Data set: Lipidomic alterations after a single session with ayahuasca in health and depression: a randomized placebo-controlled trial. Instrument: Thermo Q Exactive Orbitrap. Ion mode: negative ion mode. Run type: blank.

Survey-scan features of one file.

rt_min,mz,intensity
10.71,897.347,2.5e5
10.71,500.916,2.5e5
10.71,140.972,2.3e5
10.71,807.334,2.1e5
10.72,490.873,4.2e5
10.72,353.930,2.8e5
10.72,407.282,2.7e5
10.72,327.254,2.4e5
10.72,216.989,2.2e5
10.74,372.887,3.3e5
10.74,216.004,3.1e5
10.74,168.020,2.3e5
10.74,345.228,1.9e5
10.74,405.213,1.9e5
10.74,211.134,1.9e5
10.75,229.108,3.1e5
10.75,447.333,2.8e5
10.75,396.877,2.8e5
10.75,252.979,2.7e5
10.75,592.922,2.5e5
10.76,839.326,4.1e5
10.76,874.305,3.7e5
10.76,297.008,3.3e5
10.76,328.885,2.8e5
10.76,548.314,2.4e5
10.77,300.081,3.4e5
10.77,705.677,3.3e5
10.77,749.703,2.8e5
10.77,378.985,2.6e5
10.77,475.255,2.5e5
10.78,843.311,2.9e5
10.78,280.979,2.6e5
10.78,285.271,2.4e5
10.78,361.224,2.0e5
10.80,465.342,4.1e5
10.80,196.994,3.7e5
10.80,334.993,3.4e5
10.80,201.077,3.3e5
10.80,605.463,3.1e5
10.80,478.986,2.6e5
10.80,651.247,2.3e5
10.81,158.127,3.3e5
10.81,101.061,2.9e5
10.81,507.479,2.9e5
10.82,141.011,4.4e5
10.82,531.284,3.9e5
10.82,472.917,2.6e5
10.82,561.327,2.6e5
10.82,198.976,2.3e5
10.83,456.935,2.0e5
10.84,418.968,3.5e5
10.84,494.503,3.1e5
10.84,141.012,3.0e5
10.85,301.011,2.8e5
10.85,275.027,2.6e5
10.85,298.247,1.8e5
10.87,621.002,3.1e5
10.88,287.045,3.5e5
10.88,745.708,3.1e5
10.88,759.404,3.1e5
10.88,280.979,2.3e5
10.88,359.208,2.3e5
10.88,204.000,2.1e5
10.89,679.552,4.4e5
10.89,334.939,2.9e5
10.89,572.877,2.3e5
10.90,747.724,3.7e5
10.90,416.942,2.8e5
10.90,224.023,2.5e5
10.91,661.527,2.6e5
10.91,457.999,2.4e5
10.91,487.291,2.3e5
10.91,217.017,2.0e5
10.91,408.190,1.5e5
10.93,351.221,4.5e5
10.93,228.045,3.1e5
10.93,381.263,2.6e5
10.93,203.991,2.3e5
10.93,289.130,2.3e5
10.94,508.518,3.5e5
10.94,202.997,2.9e5
10.94,419.229,2.6e5
10.94,383.281,2.2e5
10.94,227.093,1.9e5
10.95,363.203,2.4e5
10.95,168.914,2.4e5
10.95,209.067,2.2e5
10.96,437.026,2.8e5
10.96,125.043,2.5e5
10.96,429.250,2.4e5
10.96,670.298,2.4e5
10.96,101.061,2.0e5
10.97,252.979,2.7e5
10.97,592.922,2.4e5
10.97,415.198,2.3e5
10.97,172.143,2.2e5
10.99,306.027,3.1e5
10.99,925.811,2.7e5
11.00,611.386,2.8e5
11.00,747.583,2.3e5
11.00,760.405,2.3e5
11.00,333.192,1.9e5
11.01,211.134,3.1e5
11.01,309.205,2.4e5
11.01,317.019,2.2e5
11.01,396.876,1.7e5
11.02,603.252,3.4e5
11.02,411.348,2.5e5
11.02,549.365,2.4e5
11.02,429.213,2.0e5
11.03,217.088,2.3e5
11.03,141.062,2.1e5
11.04,689.558,2.4e5
11.04,303.145,2.3e5
11.04,379.198,2.3e5
11.04,216.989,2.1e5
11.04,651.247,1.9e5
11.06,509.351,3.3e5
11.06,489.271,3.0e5
11.07,248.080,2.9e5
11.07,1043.529,2.4e5
11.07,800.556,2.0e5
11.08,859.567,4.4e5
11.08,273.098,2.0e5
11.08,269.176,2.0e5
11.08,660.554,2.0e5
11.08,385.188,1.8e5
11.09,774.601,3.1e5
11.09,309.174,2.8e5
11.09,543.230,2.7e5
11.09,915.559,2.6e5
11.09,1067.553,2.6e5
11.09,447.224,2.3e5
11.09,227.129,2.1e5
11.10,536.550,3.4e5
11.10,325.239,3.2e5
11.10,931.515,3.0e5
11.10,483.263,2.4e5
11.10,301.202,1.7e5
11.12,909.565,3.9e5
11.12,776.576,3.3e5
11.12,889.512,2.7e5
11.12,391.198,2.2e5
11.12,227.093,2.0e5
11.12,585.332,1.8e5
11.13,550.565,3.2e5
11.14,172.142,1.9e5
11.15,869.610,3.4e5
11.15,345.192,2.6e5
11.15,457.245,2.4e5
11.15,206.995,2.3e5
11.15,135.045,2.0e5
11.16,875.571,3.9e5
11.16,355.011,3.1e5
11.16,879.531,2.8e5
11.16,303.145,2.3e5
11.16,306.027,2.1e5
11.16,466.471,2.0e5
11.18,881.622,3.9e5
11.18,914.559,3.9e5
11.18,1006.583,3.7e5
11.18,1063.575,2.7e5
11.18,919.569,2.3e5
11.18,101.061,2.2e5
11.18,977.922,2.2e5
11.18,313.239,2.0e5
11.19,1003.608,3.8e5
11.19,877.531,3.3e5
11.19,487.291,2.9e5
11.19,1066.550,2.3e5
11.19,261.135,2.3e5
11.19,151.040,2.2e5
11.19,102.851,2.0e5
11.19,329.233,2.0e5
11.19,334.993,1.8e5
11.20,301.011,2.9e5
11.20,926.580,2.9e5
11.20,303.182,2.8e5
11.20,264.161,2.1e5
11.22,217.014,4.4e5
11.22,578.597,4.0e5
11.22,396.983,1.7e5
11.24,951.565,2.6e5
11.24,198.976,2.6e5
11.24,141.062,1.9e5
11.25,982.561,4.5e5
11.25,403.270,2.6e5
11.25,964.553,2.5e5
11.25,517.302,2.3e5
11.26,806.618,4.4e5
11.26,747.583,4.3e5
11.26,188.035,2.2e5
11.26,409.164,2.0e5
11.27,141.012,3.5e5
11.27,1075.594,2.9e5
11.27,756.568,2.7e5
11.27,971.833,2.4e5
11.27,999.864,1.8e5
11.27,183.033,1.7e5
11.28,717.590,4.0e5
11.28,1111.570,3.5e5
11.28,873.587,3.2e5
11.28,988.571,2.6e5
11.28,448.998,1.9e5
11.28,311.223,1.9e5
11.30,842.593,4.0e5
11.30,843.854,3.7e5
11.30,464.016,2.9e5
11.30,465.987,2.6e5
11.31,805.649,4.2e5
11.31,905.585,3.7e5
11.31,800.556,3.3e5
11.31,469.029,3.3e5
11.31,574.966,3.2e5
11.31,898.612,2.5e5
11.31,447.272,2.5e5
11.31,212.129,2.2e5
11.31,216.989,1.9e5
11.32,479.484,3.9e5
11.32,871.593,3.6e5
11.32,801.552,2.9e5
11.32,1112.570,2.7e5
11.32,321.156,2.7e5
11.32,253.144,2.2e5
11.33,438.967,4.1e5
11.33,257.052,2.8e5
11.33,377.967,2.0e5
11.33,166.087,1.6e5
11.34,423.421,2.1e5
11.34,484.313,2.0e5
11.34,445.208,2.0e5
11.34,313.175,1.9e5
11.34,953.662,1.9e5
11.34,125.097,1.9e5
11.34,102.851,1.8e5
11.34,214.153,1.7e5
11.36,977.921,2.4e5
11.36,675.290,1.8e5
11.37,850.634,3.7e5
11.37,832.587,2.2e5
11.37,257.176,2.1e5
11.37,355.176,2.0e5
11.37,353.306,1.8e5
11.38,634.659,3.2e5
11.38,459.224,2.4e5
11.38,700.618,2.3e5
11.38,385.224,2.0e5
11.38,216.918,1.8e5
11.38,341.223,1.4e5
11.39,521.530,3.1e5
11.39,457.281,3.0e5
11.39,519.149,1.7e5
11.40,495.226,1.8e5
11.40,108.996,1.7e5
11.42,377.058,3.1e5
11.42,676.706,2.6e5
11.42,475.175,2.1e5
11.42,301.078,1.9e5
11.43,202.997,2.3e5
11.43,355.286,2.1e5
11.43,193.962,1.9e5
11.44,173.004,2.9e5
11.44,187.010,2.7e5
11.44,112.077,2.7e5
11.44,441.018,2.1e5
11.44,555.302,2.0e5
11.44,475.291,2.0e5
11.44,523.331,2.0e5
11.44,411.179,1.9e5
11.44,358.946,1.9e5
11.44,409.333,1.7e5
11.45,141.011,3.5e5
11.45,199.053,2.3e5
11.45,329.197,2.0e5
11.45,523.256,2.0e5
11.45,233.103,1.5e5
11.46,675.703,4.3e5
11.46,447.271,2.1e5
11.46,327.218,2.0e5
11.46,467.206,1.8e5
11.46,311.127,1.8e5
11.48,170.911,2.7e5
11.48,340.294,2.0e5
11.48,127.040,1.8e5
11.49,847.652,3.8e5
11.49,703.734,3.8e5
11.49,394.977,2.2e5
11.49,627.018,2.0e5
11.49,282.252,1.5e5
11.50,188.035,2.6e5
11.50,126.905,2.2e5
11.50,469.158,2.2e5
11.51,477.325,3.0e5
11.51,549.562,2.7e5
11.51,305.176,2.7e5
11.51,669.296,2.2e5
11.51,301.011,2.1e5
11.51,563.577,1.7e5
11.51,314.169,1.7e5
11.51,203.030,1.6e5
11.52,410.164,2.1e5
11.52,313.275,1.9e5
11.52,591.572,1.7e5
11.54,358.962,2.6e5
11.54,451.211,2.6e5
11.54,150.002,2.2e5
11.54,141.062,1.9e5
11.54,187.061,1.9e5
11.54,397.224,1.9e5
11.55,717.750,4.5e5
11.55,687.572,2.7e5
11.55,325.165,2.3e5
11.55,351.252,2.2e5
11.55,271.155,2.1e5
11.55,483.174,2.0e5
11.55,131.071,2.0e5
11.55,519.240,2.0e5
11.56,401.182,2.6e5
11.56,418.216,2.4e5
11.56,231.124,2.1e5
11.56,476.984,1.6e5
11.57,362.982,3.9e5
11.57,217.014,3.8e5
11.57,621.002,2.5e5
11.57,577.593,2.4e5
11.57,306.027,2.3e5
11.57,166.087,1.9e5
11.57,431.192,1.7e5
11.58,745.781,3.4e5
11.58,591.319,2.9e5
11.58,213.077,2.2e5
11.58,337.143,2.2e5
11.58,670.574,2.2e5
11.58,511.330,2.2e5
11.60,473.280,3.5e5
11.60,367.153,2.5e5
11.60,267.124,2.2e5
11.60,373.150,1.6e5
11.61,759.797,3.3e5
11.61,489.192,2.4e5
11.61,519.149,2.3e5
11.61,459.224,2.1e5
11.62,101.061,2.3e5
11.62,253.108,2.2e5
11.62,495.442,1.9e5
11.62,317.125,1.9e5
11.62,216.989,1.6e5
11.63,381.263,4.4e5
11.63,485.309,2.5e5
11.63,165.067,2.1e5
11.63,257.240,1.8e5
11.64,337.205,2.7e5
11.64,296.066,2.3e5
11.64,432.951,2.3e5
11.64,214.109,1.9e5
11.64,224.023,1.9e5
11.64,149.061,1.8e5
11.64,352.213,1.8e5
11.64,383.317,1.7e5
11.64,457.999,1.7e5
11.64,169.051,1.7e5
11.64,195.103,1.7e5
11.66,287.045,2.6e5
11.66,392.157,2.5e5
11.66,321.156,2.3e5
11.66,499.291,1.6e5
11.67,194.989,2.8e5
11.67,397.162,1.8e5
11.67,410.164,1.8e5
11.68,300.081,2.5e5
11.68,787.828,2.3e5
11.68,108.996,2.2e5
11.68,369.192,2.1e5
11.68,435.224,2.0e5
11.68,423.421,1.8e5
11.69,801.843,2.4e5
11.69,311.127,2.3e5
11.69,396.146,2.3e5
11.69,305.176,2.0e5
11.69,335.127,1.6e5
11.70,261.135,3.2e5
11.70,621.001,2.5e5
11.70,605.624,2.3e5
11.70,159.103,2.2e5
11.70,337.143,2.2e5
11.70,1163.894,2.2e5
11.70,668.603,2.1e5
11.70,206.155,1.9e5
11.70,355.212,1.8e5
11.70,585.332,1.7e5
11.70,438.198,1.6e5
11.70,371.280,1.6e5
11.72,375.239,3.4e5
11.72,377.218,2.5e5
11.72,359.244,2.2e5
11.72,349.142,2.2e5
11.72,397.224,2.0e5
11.72,293.080,1.9e5
11.72,341.306,1.7e5
11.72,343.249,1.4e5
